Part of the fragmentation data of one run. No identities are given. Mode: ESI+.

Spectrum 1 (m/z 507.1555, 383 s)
111.0409;41 121.0685;44 132.0812;100 139.0689;42 144.0768;41 175.9163;44 287.1537;45 322.0914;49 350.1601;42 411.7741;41 422.1943;53 439.1400;41 448.7386;53 505.3260;79

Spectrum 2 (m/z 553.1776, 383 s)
127.0400;13 133.0886;21 156.0755;13 171.0641;13 187.1098;21 199.1004;19 212.0427;12 267.0598;15 302.1433;17 303.1335;13 371.2495;14 406.1674;17 465.2459;18 551.3534;100

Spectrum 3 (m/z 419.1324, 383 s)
146.9847;66 147.1151;76 155.0627;71 203.0430;51 207.0843;70 216.9864;53 227.2067;63 242.0047;71 283.2883;49 293.1330;100 333.1867;63 350.1113;56 370.7856;59 411.1523;98

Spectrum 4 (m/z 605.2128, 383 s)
133.0702;38 137.0764;46 234.0891;45 273.1141;39 306.7655;46 316.1929;51 324.2596;55 419.4425;45 421.1766;40 463.2562;48 533.6406;39 537.3572;39 537.3937;100 538.3994;63

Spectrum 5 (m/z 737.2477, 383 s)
221.0777;80 330.9237;76 360.2610;78 372.1613;78 436.3376;84 439.1442;86 480.2135;82 494.0103;82 521.0629;100 564.7803;70 613.9071;86 680.2737;94 689.4353;72 734.4030;88

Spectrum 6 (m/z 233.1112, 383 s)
105.0697;41 106.0645;38 130.0705;60 132.0779;31 133.0633;38 135.0820;43 145.1015;57 148.1186;35 157.0666;37 159.1186;61 161.0916;37 174.1416;44 185.1006;63 217.1582;100

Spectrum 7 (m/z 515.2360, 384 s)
104.9995;17 110.8982;10 115.0194;14 119.0078;9 133.0324;12 143.0162;100 145.0144;15 161.0257;11 185.1221;12 207.1586;9 260.0131;9 304.0280;9 349.1768;9 465.1940;10

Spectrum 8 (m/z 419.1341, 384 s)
107.9648;22 146.9894;59 199.0947;62 251.2215;18 271.2820;54 293.1233;39 318.2130;42 333.1683;100 377.1743;30

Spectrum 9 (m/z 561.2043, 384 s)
177.0875;100 256.8903;75 277.6949;62 296.1192;67 331.2312;71 353.0853;81 371.1640;67 393.2002;85 456.1254;63 490.8653;63 514.4100;65 544.2437;71 544.9729;63 559.4053;87

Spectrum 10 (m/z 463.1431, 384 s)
140.9953;70 142.9374;67 155.0625;62 192.0256;80 204.0423;83 215.0818;65 300.1226;67 303.9724;100 365.1236;78 368.9365;80 394.1993;62 410.1719;80 419.1712;60 435.1429;93

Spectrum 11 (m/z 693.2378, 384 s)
107.9606;86 158.9619;100 306.1555;60 334.2081;88 371.1552;70 375.2326;68 415.2375;65 425.1188;58 536.7618;65 538.4184;70 579.3171;75 633.1639;61 644.2800;72 690.5221;74

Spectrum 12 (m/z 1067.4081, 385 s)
313.1786;49 350.7257;18 350.8897;19 439.1396;19 483.1965;21 489.3232;19 530.6283;17 531.1694;27 533.1252;21 553.3648;100 554.3768;67 555.3636;30 734.0033;22 799.3576;18

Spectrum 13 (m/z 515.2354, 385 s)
105.0027;18 115.0196;26 116.0370;10 119.0243;12 138.9375;13 143.0181;100 143.0447;11 155.0602;10 161.0257;11 275.0516;9 340.0223;10 349.1867;13 352.1626;11 492.1367;9

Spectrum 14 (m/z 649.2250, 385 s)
202.9920;76 207.9962;69 242.2653;71 244.1151;87 255.9313;62 286.9144;78 328.1851;62 374.2468;62 375.2562;64 387.2444;73 510.7473;89 537.3990;64 578.2932;84 620.1365;100

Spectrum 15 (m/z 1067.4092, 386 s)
216.9161;23 313.1752;23 371.1660;31 459.1147;24 491.8498;23 495.1481;24 503.0045;24 538.4016;21 551.3871;21 553.3698;100 554.3755;81 555.3871;25 794.2070;23 840.3347;22

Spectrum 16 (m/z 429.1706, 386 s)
121.0686;49 261.1347;47 265.0764;41 296.2224;65 303.1718;41 311.2935;100 312.2893;53 330.7500;40 339.2227;52 356.3882;41 394.1326;70 419.3571;45 422.2354;48 427.2436;47

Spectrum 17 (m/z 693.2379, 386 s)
129.9889;64 300.9338;69 345.1649;60 347.1650;65 353.1344;60 371.1709;100 429.0185;65 510.1807;65 522.2131;67 538.3876;56 540.1199;58 574.8571;84 622.4185;60 668.4180;55

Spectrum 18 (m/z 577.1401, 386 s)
168.9414;79 180.9435;51 182.0804;44 242.9521;77 298.8796;56 301.1375;51 319.1977;66 395.1250;66 410.1471;62 411.1444;89 574.3800;49 575.2707;80 575.3664;47 575.4111;100

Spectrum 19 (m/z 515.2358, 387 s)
105.0016;34 115.0193;12 133.0289;12 135.0338;16 143.0179;100 144.0168;26 145.0203;11 148.0390;13 153.0719;13 161.0373;15 371.1532;11 405.1983;11 415.1340;16 455.3960;12

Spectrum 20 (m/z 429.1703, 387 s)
99.9848;45 256.7380;46 284.1538;31 303.1724;38 309.2741;39 311.2923;100 313.2384;38 313.3053;62 326.8176;36 332.1674;43 353.9696;33 371.1621;36 380.9070;37 385.1722;32

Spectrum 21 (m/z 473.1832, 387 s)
96.9612;80 107.9672;65 142.0137;96 152.0812;67 156.0013;88 172.1088;100 173.0328;82 189.1029;96 198.9998;65 209.9357;96 305.1787;76 349.0664;84 401.2497;76 471.3111;65

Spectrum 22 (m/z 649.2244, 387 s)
133.9904;64 167.1101;77 186.0962;82 202.0889;68 226.9494;73 236.8198;59 243.9384;75 268.9241;73 340.1625;55 340.1882;59 366.6514;80 371.1382;100 371.1736;55 561.4001;55

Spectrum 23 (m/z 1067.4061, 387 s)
107.9734;20 313.1895;18 372.1712;17 387.1433;20 427.7547;19 505.5038;16 538.3882;18 551.4006;29 553.3739;100 554.3640;51 554.3935;52 555.3827;34 654.1860;16 924.2957;22

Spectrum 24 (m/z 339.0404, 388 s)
105.0648;9 126.9483;38 126.9685;26 171.0619;12 201.0039;26 209.0599;25 216.9855;31 234.9918;100 252.1759;26 289.1679;4 294.1269;30 320.6828;28 323.1574;24

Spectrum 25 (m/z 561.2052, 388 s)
158.9658;53 232.1719;58 261.2057;51 293.0320;51 293.1769;100 293.3080;55 294.1710;64 387.6836;47 404.1490;51 485.9578;86 496.1899;53 520.4052;49 531.8223;75 547.7469;48

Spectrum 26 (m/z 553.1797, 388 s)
99.1150;38 133.0842;31 226.9462;24 266.1828;25 287.1473;29 315.0371;22 339.1461;32 473.3480;36 492.2874;22 503.8267;43 508.1469;29 528.6738;27 551.3542;100 551.4142;28

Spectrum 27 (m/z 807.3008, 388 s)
227.9607;6 257.1334;6 293.1692;7 314.7935;8 387.1313;6 536.4265;6 537.3973;100 537.8795;6 538.3986;41 538.4695;10 539.4006;11 540.3938;8 761.6525;5 773.0095;7

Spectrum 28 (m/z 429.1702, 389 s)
132.0827;28 138.9870;45 145.1041;29 245.1208;46 252.9981;33 311.2336;34 311.3010;100 314.3028;40 318.1393;22 324.3174;30 355.2098;40 370.1464;19 373.1545;24 381.3107;38

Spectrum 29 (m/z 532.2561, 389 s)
143.0212;100 144.0249;64 190.7759;41 280.1453;47 365.1739;54 385.1698;79 403.2292;44 411.2983;45 418.2212;40 419.1742;44 461.7802;45 467.2063;54 474.2837;47 530.3270;49

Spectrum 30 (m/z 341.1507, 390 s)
105.0787;35 109.9904;87 111.0407;75 126.9501;100 162.9853;79 234.9940;87 273.9268;19

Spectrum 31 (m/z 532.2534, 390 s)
105.0135;57 115.0244;100 116.0240;51 133.0310;39 143.0150;48 212.0511;42 234.9940;77 297.2401;32 348.2253;50 359.2149;50 371.1455;33 420.2943;43 428.3173;49 529.3910;63

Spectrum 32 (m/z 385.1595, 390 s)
121.0652;62 133.0586;64 141.0992;48 168.9463;61 181.8358;100 208.1221;61 224.9382;53 249.2254;23 298.1776;62 300.9817;58 327.0822;68 352.9356;32 368.1990;42 381.2048;42

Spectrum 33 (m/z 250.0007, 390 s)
109.0698;28 137.9608;28 165.0652;30 167.0786;45 176.1088;31 191.0715;100 191.8490;41 192.0775;93 204.2527;11 220.0724;34 221.0952;51

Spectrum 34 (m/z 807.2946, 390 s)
163.0005;31 216.9275;23 226.9424;25 265.9678;24 291.1230;28 293.1606;22 371.1595;47 383.8673;22 536.7294;23 537.0660;22 537.3831;100 538.3998;33 549.3069;22 704.3029;25

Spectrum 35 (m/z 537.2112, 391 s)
144.9660;74 172.0337;51 216.9836;54 226.0082;51 234.9862;69 288.1526;46 288.7813;57 294.7988;49 300.9059;50 369.2015;92 401.2286;49 403.1779;100 435.6724;45 504.5674;49

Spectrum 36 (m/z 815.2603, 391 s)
144.8905;17 171.0067;20 202.0090;17 297.2453;25 298.2396;16 303.1299;15 346.2339;15 349.3331;17 372.1701;16 437.8394;13 537.3903;100 538.2985;15 538.4025;31 546.1445;13

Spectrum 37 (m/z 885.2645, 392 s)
154.9263;29 262.9224;28 281.9932;39 295.1508;45 362.7545;26 368.2068;28 371.1633;100 371.2300;26 372.1721;50 372.9461;27 373.1268;26 444.8763;34 537.3959;90 539.1069;35

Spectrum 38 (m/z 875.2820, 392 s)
190.9322;30 212.1266;27 247.9578;33 256.0871;33 265.9420;34 270.9834;32 328.9279;31 357.1359;28 363.1829;27 363.2760;33 365.1402;33 408.1148;28 537.3900;100 538.3965;41

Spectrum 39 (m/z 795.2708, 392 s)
135.0012;71 167.0918;69 216.9133;78 218.9994;76 287.9537;71 371.1538;93 390.6987;93 534.3813;100 538.4331;75 562.3427;67 687.3731;76 711.3658;75 785.9780;76 793.6352;69

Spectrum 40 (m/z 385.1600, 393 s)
97.0610;100 109.0658;81 153.0544;58 184.8896;52 206.1318;60 328.0807;42 328.4052;85 337.9045;10 338.3803;50 340.0885;87 382.3410;100

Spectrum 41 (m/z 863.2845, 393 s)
154.8769;17 203.0601;15 243.9411;18 347.1386;16 347.2647;18 349.1720;100 349.2089;30 510.3877;18 537.3914;73 538.3915;32 539.4061;41 663.3594;16 673.7699;16 796.5590;19

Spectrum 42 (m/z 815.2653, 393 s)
121.0117;18 193.0670;16 257.2928;21 260.9289;15 297.2484;19 305.2164;24 306.1803;15 312.9068;16 456.1261;16 478.8628;15 537.3908;100 538.3965;33 751.5297;16 811.5190;22

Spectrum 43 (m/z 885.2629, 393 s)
287.9706;21 343.1859;27 371.1590;100 372.1725;34 373.1965;21 384.8552;21 407.2474;23 433.2788;25 475.8879;23 521.2495;22 537.3950;34 538.3988;25 619.9136;28 883.5829;22

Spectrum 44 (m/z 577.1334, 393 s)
143.0257;46 149.0235;60 155.9190;56 159.1137;53 168.9415;45 222.9597;49 240.9640;79 303.1234;44 343.2339;43 361.2100;45 371.1500;46 473.7807;49 473.9149;46 575.4101;100

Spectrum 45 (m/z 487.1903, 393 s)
121.0664;67 237.1135;100 269.9822;61 280.9985;48 331.1810;80 365.1128;74 365.1470;67 367.1483;56 383.1587;93 384.1527;67 402.2224;67 419.1721;85 429.1670;54 485.3434;57

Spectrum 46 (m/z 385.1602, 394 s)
110.9717;86 121.1035;100 134.9687;79 143.0898;81 150.1041;86 168.0913;93 171.1161;82 180.9916;81 217.1594;91 306.0547;81 324.3169;75 335.2169;86 373.9309;77 378.4434;67

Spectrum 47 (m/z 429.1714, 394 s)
130.0682;68 133.0862;100 144.1010;59 168.1481;46 169.0940;51 234.1651;88 259.2404;58 288.1156;78 311.2935;71 369.1471;93 371.1721;58 385.8981;51 389.2638;51 403.1966;58

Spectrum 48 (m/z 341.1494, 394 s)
115.8783;18 149.1328;33 180.9809;47 185.1250;58 199.9804;9 216.9864;38 221.1043;46 227.2727;10 253.0135;100 281.0850;48 285.0802;46 330.2433;52

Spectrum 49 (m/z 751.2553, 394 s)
147.0643;63 229.1127;63 393.8598;81 408.7707;61 443.2367;60 456.4700;69 510.8235;100 515.1871;65 526.3553;69 607.4150;60 615.8465;61 637.3178;63 712.3655;66 748.4495;73

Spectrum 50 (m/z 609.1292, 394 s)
155.1023;71 199.0976;74 247.0968;55 266.1304;51 299.0033;58 314.2599;57 317.7058;58 327.8173;80 332.7690;51 390.2265;54 418.8312;61 480.5667;51 497.1915;75 538.4009;100

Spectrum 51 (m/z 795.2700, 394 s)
191.0066;59 267.1411;73 280.9115;50 313.1742;61 326.8450;56 366.2009;100 366.7000;50 450.7988;58 491.9024;53 534.3901;56 537.3964;61 538.3809;78 737.3723;61 793.1636;52

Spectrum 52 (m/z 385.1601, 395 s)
107.0857;78 109.0658;94 147.0788;90 153.0494;92 171.1317;100 196.2184;48 251.0451;66 309.1964;80 311.0751;82 315.2875;52 381.8428;40 383.0104;22 383.3104;64

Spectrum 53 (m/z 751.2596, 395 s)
147.1102;35 205.1214;31 237.1716;36 274.9558;31 510.9990;32 524.2433;32 538.3989;50 654.2965;35 694.3668;31 709.1025;32 709.3304;31 709.3823;34 710.3846;100 711.3875;44

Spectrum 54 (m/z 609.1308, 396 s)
255.1013;49 259.0226;55 292.0919;60 299.0515;55 309.2174;59 321.2454;49 331.1590;51 383.2091;51 386.1914;73 391.1825;53 401.1491;53 538.3986;100 539.3792;51 541.3971;51

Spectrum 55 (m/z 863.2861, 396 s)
133.0840;24 144.1297;21 158.9655;22 297.7314;19 309.2104;28 346.2342;19 349.1834;45 371.1536;19 537.3954;100 538.3940;23 539.4006;44 540.3901;24 570.1661;25 758.8526;22

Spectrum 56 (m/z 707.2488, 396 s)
221.1344;100 235.9996;76 273.1771;83 298.2439;85 330.8954;82 415.2514;70 429.0027;76 482.2228;94 491.8638;76 525.2794;70 537.4056;69 553.3932;72 675.3992;94 705.5363;70

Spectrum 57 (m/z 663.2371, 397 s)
135.0060;93 137.0044;93 148.9776;76 166.1569;69 178.1091;82 355.1612;100 383.7282;85 397.7569;95 423.1649;93 453.2917;73 501.4888;67 551.6248;98 568.8327;69 626.4130;71

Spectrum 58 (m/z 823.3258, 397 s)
107.9671;13 135.1031;17 226.9433;15 231.8264;16 282.9339;16 284.1705;14 305.1543;13 305.1821;17 310.2023;22 372.1826;16 481.0261;15 505.8303;15 537.3906;100 538.3975;50

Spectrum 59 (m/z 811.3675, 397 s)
128.9587;17 226.9523;13 297.1450;15 297.2421;33 300.9757;13 309.2076;14 332.9642;14 464.1786;16 513.2250;16 537.3934;100 537.4598;28 538.3911;31 539.3915;20 689.7712;16

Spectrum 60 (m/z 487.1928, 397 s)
103.9762;88 116.0672;100 122.0672;75 135.1240;71 139.1185;80 166.9968;79 171.1191;100 177.9525;71 182.1156;68 240.9818;96 378.1733;66 401.1659;77 416.1888;64 485.3441;82

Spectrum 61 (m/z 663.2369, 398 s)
155.1819;63 193.1284;65 252.8810;71 322.3242;72 337.1041;68 422.8537;78 426.9275;69 451.8647;68 481.2651;100 558.5739;74 570.3621;66 616.4208;89 650.5714;66 661.4845;68

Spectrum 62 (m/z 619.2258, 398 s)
101.9265;31 171.1060;37 215.0386;30 224.9478;46 240.9591;100 242.9559;44 317.9867;30 332.9549;33 360.8511;28 409.1511;31 438.2445;29 537.3970;47 577.3249;45 588.0602;29

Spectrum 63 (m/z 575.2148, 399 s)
191.1826;75 202.9919;75 240.9610;75 254.2908;60 351.2479;59 378.8888;62 391.2139;57 393.2065;100 409.1329;66 444.2261;59 480.6801;78 520.4269;68 573.2687;60 573.4164;66

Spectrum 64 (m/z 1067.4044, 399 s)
309.0648;17 400.2566;12 417.9153;12 528.7002;11 537.4016;23 538.3995;18 539.3905;10 550.3295;10 552.4044;18 553.3677;100 554.3708;37 555.3801;33 565.0024;10 697.1910;11

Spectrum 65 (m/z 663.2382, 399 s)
121.0641;100 320.3043;54 392.0804;41 395.9916;47 402.2340;45 403.0647;47 412.9986;44 433.0055;41 443.2073;36 536.8912;46 537.3848;53 537.4220;37 578.3262;37 630.0881;59

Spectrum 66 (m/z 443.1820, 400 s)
96.9159;21 165.0858;100 213.1282;85 224.9473;58 297.8996;77 311.2189;73 328.0587;90 340.2497;90

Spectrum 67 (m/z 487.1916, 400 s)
121.0663;65 129.0533;87 132.0779;89 219.0198;54 280.2214;28 288.8018;74 307.2222;67 383.1505;59 401.1610;100 402.9288;89 406.4200;63 469.3071;76 485.1807;72 485.3385;93

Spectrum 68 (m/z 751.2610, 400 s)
241.1852;31 256.8872;35 268.7961;32 329.1988;43 424.7950;38 442.0977;34 496.2732;38 537.3947;34 541.2858;42 693.3443;45 696.3504;42 709.3717;100 710.3757;45 711.3823;91

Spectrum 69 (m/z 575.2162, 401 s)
158.9680;36 240.8948;36 240.9575;45 280.0283;37 393.2113;100 394.2049;36 395.2039;40 426.9801;36 468.3419;35 469.7514;36 480.0656;39 486.7471;33 565.3763;35 573.4261;35

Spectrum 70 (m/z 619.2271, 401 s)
168.9388;28 176.9685;29 216.9864;30 240.9586;100 301.1512;29 331.1011;32 437.2402;47 484.3000;32 517.3804;32 537.3903;59 538.3787;38 577.3417;46 577.3983;32 586.4434;35

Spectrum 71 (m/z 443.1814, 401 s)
149.0623;74 204.2529;69 210.0967;100 210.1919;96 222.9875;63 226.1579;87 227.1317;54 247.2157;76 284.0559;70 284.1297;46 375.1750;74 383.2792;76 419.1613;61 441.3490;65

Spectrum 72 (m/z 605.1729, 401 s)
225.1116;28 236.1276;35 373.1577;24 383.9224;29 384.7456;30 480.9159;32 529.3596;34 537.3973;100 538.3957;49 538.7792;46 539.3731;26 539.4135;35 603.3262;30 603.3995;50

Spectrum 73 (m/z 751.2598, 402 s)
220.8173;61 224.9504;54 307.7353;53 331.1409;61 409.1491;50 537.4146;59 583.8965;51 633.4500;57 634.0712;54 695.3216;100 709.3824;96 711.3658;82 712.3701;59 712.7640;50

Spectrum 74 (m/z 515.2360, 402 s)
105.0025;15 107.0035;8 115.0227;40 121.0380;9 133.0322;16 140.0801;8 143.0163;100 144.0233;9 146.0165;8 161.0528;10 162.0292;8 175.9614;9 182.8872;7 255.1712;7

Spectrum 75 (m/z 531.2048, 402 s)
115.0210;75 143.0143;100 161.0276;83 186.1042;78 203.0177;73 211.1282;82 251.1464;92 318.8212;87 373.6621;73 378.0725;75 427.3016;80 454.2199;80 495.0910;78 505.3557;87

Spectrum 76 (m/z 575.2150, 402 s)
108.9205;29 160.1272;36 177.1992;42 194.9550;35 240.9554;100 242.9600;42 266.9822;25 310.2301;36 430.2359;28 459.2773;39 511.8324;39 528.8202;34 533.3149;29 552.1342;32

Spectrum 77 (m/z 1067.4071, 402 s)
158.9625;13 226.9522;21 260.9034;11 282.9572;10 459.2048;11 537.3982;25 538.3974;20 539.3761;9 551.4075;14 552.3944;15 553.3705;100 554.3702;46 555.3690;38 556.3679;15

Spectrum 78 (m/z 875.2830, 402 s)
95.8882;15 135.0036;13 361.1741;89 361.2267;17 362.1805;30 365.1542;13 383.8411;17 537.0982;14 537.3939;100 538.4045;32 539.3952;52 539.4236;18 541.4072;21 548.6975;14

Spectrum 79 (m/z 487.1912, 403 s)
105.0770;92 108.0912;85 130.9871;63 133.8890;100 185.8897;98 213.1021;78 236.8748;68 249.8675;76 257.0153;71 336.1181;83 405.2220;78 419.1782;70 430.8636;63 481.4755;75

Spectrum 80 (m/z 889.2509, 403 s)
107.9671;16 218.8818;19 236.8625;15 249.2701;17 373.1568;18 373.2391;15 376.2520;18 376.3195;26 444.2772;15 534.8880;17 536.4219;19 537.3917;100 538.3871;25 538.3978;33

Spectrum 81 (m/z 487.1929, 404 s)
120.9526;68 176.0881;54 196.8994;52 207.0129;71 230.9270;100 271.2657;72 305.1554;62 305.1828;86 319.9557;60 332.0981;65 375.2024;97 383.7161;71 423.3733;85 477.8747;60

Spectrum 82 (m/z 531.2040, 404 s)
115.0167;24 143.0158;60 144.0248;31 216.9925;31 219.1733;33 329.2209;39 329.2534;33 342.2606;39 349.1805;100 357.1364;25 368.1119;29 403.1919;51 407.2234;33 488.4352;35

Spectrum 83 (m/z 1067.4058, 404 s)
313.1743;25 414.9468;22 419.2269;20 429.1094;29 440.3842;20 484.8613;20 537.3855;42 538.3942;34 540.3978;20 553.3698;100 553.4308;20 554.3724;61 555.3624;29 556.3555;20

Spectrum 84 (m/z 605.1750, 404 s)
135.0845;20 159.1112;16 266.9885;16 391.2537;17 429.1135;13 440.1544;14 451.5428;16 537.3949;100 538.3951;50 539.3989;13 540.3839;16 575.4062;13 599.9583;24 603.4050;17

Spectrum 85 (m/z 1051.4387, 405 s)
537.3943;100 538.3968;33 539.3940;11 540.3889;2

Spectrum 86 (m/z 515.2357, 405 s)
105.0001;18 111.1185;6 115.0214;33 115.9876;5 116.0226;6 133.0321;6 143.0163;100 143.9911;5 144.0195;17 145.0123;6 161.0295;10 162.0264;7 342.2644;5 469.1303;6

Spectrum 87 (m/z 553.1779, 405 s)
97.1058;84 139.0899;82 149.0112;82 185.7754;65 283.2747;67 309.1963;75 319.9802;82 345.0907;78 385.1873;71 394.2746;61 445.2754;63 493.9880;100 550.5396;65 551.6048;69

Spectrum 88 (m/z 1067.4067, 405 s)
252.8805;9 301.9149;10 385.1749;11 415.2788;9 459.7415;9 465.8770;12 538.4036;19 539.9982;11 552.4268;11 553.3695;100 554.3602;24 555.3631;33 556.3795;15 825.9723;9

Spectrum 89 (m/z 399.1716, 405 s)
142.0371;11 144.9624;71 188.0119;62 207.0470;33 266.8321;69 283.2681;100 284.2604;93 317.3227;73 320.2864;58 321.1632;73

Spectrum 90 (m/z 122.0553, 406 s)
106.0635;62 107.0718;100 116.8143;31

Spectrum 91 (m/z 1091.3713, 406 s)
157.1165;14 240.9591;19 242.9130;16 242.9576;21 272.9364;15 364.9793;19 409.1496;44 504.4469;13 537.4586;16 577.3340;100 578.3389;52 579.3328;44 580.3374;22 581.3281;22

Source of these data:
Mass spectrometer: maXis
Run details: material: natural product library compound MLS001049027; run type: standard; method: Bruker maXis qTOF, positive ESI, C18 reversed phase LC-MS/MS
Dataset: NIH Natural Products Library
Repository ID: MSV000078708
